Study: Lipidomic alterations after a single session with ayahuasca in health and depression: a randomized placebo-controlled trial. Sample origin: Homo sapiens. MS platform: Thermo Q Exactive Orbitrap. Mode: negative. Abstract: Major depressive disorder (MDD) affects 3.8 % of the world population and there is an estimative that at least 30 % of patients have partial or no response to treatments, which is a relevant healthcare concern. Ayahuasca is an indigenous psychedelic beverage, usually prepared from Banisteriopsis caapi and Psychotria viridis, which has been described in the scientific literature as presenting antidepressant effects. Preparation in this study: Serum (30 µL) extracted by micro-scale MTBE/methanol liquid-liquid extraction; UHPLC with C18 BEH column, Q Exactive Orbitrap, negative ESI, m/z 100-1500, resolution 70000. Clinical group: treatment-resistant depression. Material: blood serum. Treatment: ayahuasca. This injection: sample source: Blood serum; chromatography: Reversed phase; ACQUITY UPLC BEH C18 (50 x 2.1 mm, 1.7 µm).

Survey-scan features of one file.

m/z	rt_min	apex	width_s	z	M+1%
431.0295	13.20	1.9e5	9	-	-
269.1029	13.20	1.8e5	6	-	-
444.9847	13.21	3.8e5	11	-	-
225.9945	13.21	3.3e5	15	-	-
334.9173	13.21	3.1e5	16	-	-
313.1296	13.21	2.8e5	16	-	-
319.0336	13.21	2.4e5	6	-	-
241.0566	13.21	2.3e5	18	-	-
319.1764	13.21	1.9e5	11	-	-
359.9392	13.23	3.9e5	17	-	-
602.9740	13.23	3.4e5	13	-	-
547.9896	13.23	3.2e5	17	-	-
197.0819	13.23	3.1e5	18	-	-
547.3106	13.23	2.7e5	8	-	-
399.2022	13.23	2.1e5	6	-	-
345.1918	13.23	2.1e5	4	-	-
187.0611	13.24	3.4e5	17	-	-
338.9370	13.24	3.2e5	12	-	-
385.1874	13.24	2.8e5	24	-	-
255.0487	13.24	2.5e5	9	-	-
365.9560	13.24	2.5e5	14	-	-
127.0400	13.24	2.4e5	29	-	-
282.9757	13.24	2.3e5	11	-	-
194.9887	13.24	2.2e5	14	-	-
241.0714	13.25	3.9e5	65	-	-
225.0380	13.25	3.6e5	10	-	-
364.9785	13.25	3.3e5	13	-	-
441.9424	13.25	3.1e5	17	-	-
371.2074	13.25	2.8e5	9	-	-
551.3435	13.25	2.8e5	6	-	-
417.2492	13.25	2.4e5	6	-	-
684.5973	13.25	2.3e5	12	-	-
357.9681	13.25	2.2e5	17	-	-
149.0095	13.25	2.2e5	4	-	-
937.8963	13.25	2.1e5	11	-	-
523.9452	13.25	2.0e5	8	-	-
141.0532	13.25	1.8e5	10	-	-
543.2839	13.26	3.0e5	12	-	-
396.9303	13.26	2.6e5	6	-	-
244.0437	13.26	2.6e5	4	-	-
503.2862	13.26	2.4e5	17	-	-
449.0973	13.26	2.2e5	5	-	-
125.0608	13.26	1.9e5	8	-	-
258.9840	13.27	3.7e5	22	-	-
613.0023	13.27	3.2e5	15	-	-
307.9975	13.27	3.1e5	11	-	-
487.2907	13.27	2.9e5	11	-	-
286.0031	13.27	2.9e5	24	-	-
203.0092	13.27	2.8e5	16	-	-
523.3303	13.27	2.7e5	12	-	-
709.0203	13.27	2.5e5	10	-	-
274.9715	13.28	4.3e5	13	-	-
742.5389	13.28	3.5e5	11	-	-
127.9965	13.28	2.7e5	9	-	-
358.9461	13.28	2.5e5	6	-	-
180.0666	13.28	2.4e5	5	-	-
250.9171	13.28	2.2e5	22	-	-
361.2232	13.30	3.3e5	4	-	-
297.0078	13.30	3.2e5	10	-	-
376.9539	13.30	3.1e5	16	-	-
424.9522	13.30	3.1e5	11	-	-
208.9347	13.30	3.1e5	19	-	-
156.9810	13.30	2.6e5	11	-	-
473.2764	13.30	2.5e5	8	-	-
448.0377	13.30	2.3e5	6	-	-
242.0281	13.30	2.1e5	6	-	-
257.0519	13.31	2.7e5	19	-	-
205.9619	13.31	2.6e5	17	-	-
416.9203	13.31	2.5e5	16	-	-
183.1025	13.31	2.3e5	21	-	-
303.0398	13.32	3.2e5	9	-	-
750.5444	13.32	2.6e5	8	-	-
260.9814	13.32	2.6e5	16	-	-
678.9569	13.32	2.5e5	9	-	-
153.0921	13.32	2.1e5	10	-	-
233.1030	13.32	2.0e5	6	-	-
483.0012	13.33	3.4e5	15	-	-
389.0766	13.33	3.3e5	14	-	-
560.9881	13.33	3.2e5	11	-	-
623.9758	13.33	2.9e5	11	-	-
314.9279	13.33	2.5e5	11	-	-
169.0506	13.34	4.1e5	16	-	-
129.9757	13.34	2.9e5	17	-	-
180.9399	13.34	2.4e5	6	-	-
395.9825	13.34	2.3e5	12	-	-
434.9804	13.34	2.1e5	7	-	-
454.9408	13.34	2.0e5	6	-	-
216.9871	13.35	4.2e5	9	-	-
402.9977	13.35	3.5e5	14	-	-
443.0454	13.35	3.2e5	19	-	-
516.9348	13.35	3.2e5	11	-	-
141.0615	13.35	2.6e5	26	-	-
196.9514	13.35	2.3e5	15	-	-
328.8844	13.35	2.1e5	6	-	-
342.9490	13.37	4.1e5	15	-	-
260.9460	13.37	2.6e5	10	-	-
301.0020	13.37	2.5e5	25	-	-
403.2333	13.37	2.1e5	22	-	-
519.0310	13.38	3.7e5	13	-	-
213.0768	13.38	3.7e5	14	-	-
351.0160	13.38	3.0e5	13	-	-
183.0329	13.38	2.6e5	24	-	-
198.1133	13.38	2.4e5	11	-	-
452.9394	13.38	2.3e5	7	-	-
340.9871	13.38	1.7e5	4	-	-
147.9630	13.38	1.4e5	7	-	-
546.0185	13.39	3.7e5	16	-	-
401.9995	13.39	3.3e5	14	-	-
385.0019	13.39	3.2e5	24	-	-
173.9575	13.39	3.1e5	13	-	-
433.0190	13.39	2.6e5	12	-	-
189.0072	13.39	2.5e5	22	-	-
428.9638	13.39	2.4e5	6	-	-
367.9965	13.39	2.4e5	12	-	-
610.9949	13.40	3.8e5	15	-	-
188.9718	13.40	3.7e5	8	-	-
509.0048	13.40	3.4e5	11	-	-
383.0138	13.40	3.4e5	22	-	-
127.0764	13.40	3.0e5	22	-	-
232.9788	13.40	2.7e5	8	-	-
462.9689	13.42	3.4e5	8	-	-
197.9630	13.42	3.0e5	31	-	-
361.9796	13.42	2.9e5	9	-	-
516.9519	13.42	2.8e5	13	-	-
229.0445	13.42	2.7e5	20	-	-
418.9347	13.42	2.1e5	7	-	-
336.9518	13.42	2.1e5	9	-	-
375.2387	13.42	1.9e5	5	-	-
552.9702	13.43	4.0e5	8	-	-
750.9089	13.43	3.2e5	13	-	-
122.0611	13.43	3.0e5	14	-	-
270.9751	13.43	2.9e5	12	-	-
636.9745	13.43	2.5e5	10	-	-
366.0336	13.44	4.1e5	9	-	-
206.9803	13.44	4.0e5	9	-	-
434.9478	13.44	3.8e5	17	-	-
498.9660	13.44	3.8e5	9	-	-
189.9795	13.44	3.7e5	19	-	-
416.9738	13.44	3.5e5	20	-	-
590.9384	13.44	3.5e5	14	-	-
361.9894	13.44	3.0e5	18	-	-
367.0289	13.44	2.5e5	12	-	-
500.9387	13.44	2.3e5	6	-	-
415.1969	13.44	1.9e5	7	-	-
379.9883	13.44	1.9e5	13	-	-
554.9714	13.45	4.2e5	13	-	-
502.9883	13.45	3.9e5	7	-	-
362.0156	13.45	3.5e5	8	-	-
194.9279	13.45	3.0e5	8	-	-
276.9313	13.45	2.8e5	7	-	-
785.0080	13.45	2.8e5	4	-	-
832.9122	13.45	2.6e5	11	-	-
605.0237	13.46	4.3e5	16	-	-
814.9445	13.46	4.2e5	6	-	-
738.9582	13.46	4.1e5	4	-	-
542.9916	13.46	3.5e5	16	-	-
617.9586	13.46	3.4e5	6	-	-
576.9475	13.46	3.0e5	9	-	-
584.9910	13.46	3.0e5	6	-	-
425.0402	13.46	2.5e5	15	-	-
682.0117	13.46	2.4e5	15	-	-
127.9964	13.46	2.2e5	4	-	-
219.9989	13.48	3.8e5	10	-	-
748.9190	13.48	3.6e5	9	-	-
657.9565	13.48	3.3e5	8	-	-
478.2293	13.48	2.6e5	9	-	-
763.0118	13.48	2.5e5	9	-	-
421.0510	13.48	2.4e5	9	-	-
365.1371	13.48	2.2e5	17	-	-
352.9178	13.48	2.2e5	8	-	-
583.0291	13.48	2.2e5	10	-	-
410.1658	13.48	1.6e5	7	-	-
118.0411	13.48	1.6e5	8	-	-
363.0075	13.49	3.6e5	12	-	-
732.9431	13.49	2.9e5	8	-	-
157.0354	13.49	2.9e5	20	-	-
389.0764	13.49	2.5e5	13	-	-
186.1137	13.49	1.5e5	4	-	-
346.0011	13.50	3.6e5	7	-	-
830.9202	13.50	3.3e5	12	-	-
712.9609	13.50	1.8e5	5	-	-
525.0184	13.51	3.6e5	8	-	-
552.2661	13.51	2.7e5	12	-	-
509.2521	13.51	2.7e5	4	-	-
433.2077	13.51	2.6e5	15	-	-
423.1792	13.51	2.4e5	13	-	-
230.0278	13.51	2.0e5	10	-	-
467.2055	13.51	2.0e5	12	-	-
838.9991	13.51	1.8e5	9	-	-
155.1078	13.51	1.5e5	8	-	-
204.0263	13.52	3.9e5	17	-	-
216.9838	13.52	3.2e5	8	-	-
317.1969	13.52	2.6e5	11	-	-
601.0045	13.52	2.4e5	15	-	-
382.9817	13.52	1.9e5	7	-	-
429.2126	13.54	2.5e5	11	-	-
433.2441	13.54	2.5e5	14	-	-
461.2389	13.54	2.5e5	10	-	-
375.1661	13.54	2.2e5	8	-	-
449.0978	13.54	1.9e5	13	-	-
